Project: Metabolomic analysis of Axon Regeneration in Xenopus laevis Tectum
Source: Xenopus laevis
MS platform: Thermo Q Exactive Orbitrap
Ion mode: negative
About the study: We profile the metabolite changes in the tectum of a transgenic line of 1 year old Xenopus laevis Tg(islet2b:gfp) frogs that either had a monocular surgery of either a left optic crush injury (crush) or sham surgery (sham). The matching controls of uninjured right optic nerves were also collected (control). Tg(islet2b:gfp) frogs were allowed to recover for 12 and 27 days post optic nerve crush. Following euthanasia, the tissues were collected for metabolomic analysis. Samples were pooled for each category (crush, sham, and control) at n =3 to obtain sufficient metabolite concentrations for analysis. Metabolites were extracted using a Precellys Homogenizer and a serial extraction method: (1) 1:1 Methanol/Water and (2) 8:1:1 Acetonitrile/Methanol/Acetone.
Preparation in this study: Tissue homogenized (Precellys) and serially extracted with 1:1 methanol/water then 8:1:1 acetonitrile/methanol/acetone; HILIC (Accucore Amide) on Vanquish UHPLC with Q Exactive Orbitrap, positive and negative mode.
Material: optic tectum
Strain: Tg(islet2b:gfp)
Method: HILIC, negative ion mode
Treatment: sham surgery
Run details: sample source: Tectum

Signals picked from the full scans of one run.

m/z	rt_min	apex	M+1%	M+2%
92.9270	5.14	6.6e4	-	-
140.9854	5.14	6.3e4	-	-
228.9943	5.14	5.8e4	-	-
104.9529	5.14	5.6e4	-	-
238.0935	5.14	4.8e4	-	-
267.8487	5.14	4.8e4	-	-
297.8697	5.14	4.6e4	-	-
184.0742	5.14	4.6e4	-	-
181.8997	5.14	4.5e4	-	-
299.8667	5.14	4.4e4	-	-
144.9911	5.14	4.4e4	-	-
238.8586	5.14	4.2e4	-	-
264.1360	5.14	4.0e4	-	-
258.9163	5.14	3.3e4	-	-
144.9768	5.14	3.2e4	-	-
182.9882	5.14	3.1e4	-	-
328.1287	5.14	3.1e4	-	-
94.9241	5.14	3.0e4	-	-
423.2077	5.14	2.6e4	-	-
158.0719	5.14	2.5e4	-	-
96.9591	5.14	2.4e4	-	-
305.9638	5.14	2.3e4	-	-
114.9889	5.14	2.2e4	-	-
386.0754	5.14	2.1e4	-	-
119.9929	5.14	2.1e4	-	-
176.8888	5.14	1.7e4	-	-
162.8329	5.14	1.6e4	-	-
314.1130	5.14	1.4e4	-	-
117.0548	5.14	1.3e4	-	-
204.9439	5.16	1.4e5	-	-
178.8150	5.16	1.9e4	-	-
136.1066	5.16	1.8e4	-	-
381.1609	5.18	1.5e5	27	31
156.0562	5.18	1.4e5	-	-
187.8607	5.18	1.4e5	-	-
206.0128	5.18	1.3e5	-	-
168.8751	5.18	1.2e5	-	-
125.8983	5.18	1.2e5	-	-
189.8578	5.18	1.1e5	-	-
171.8707	5.18	1.1e5	-	-
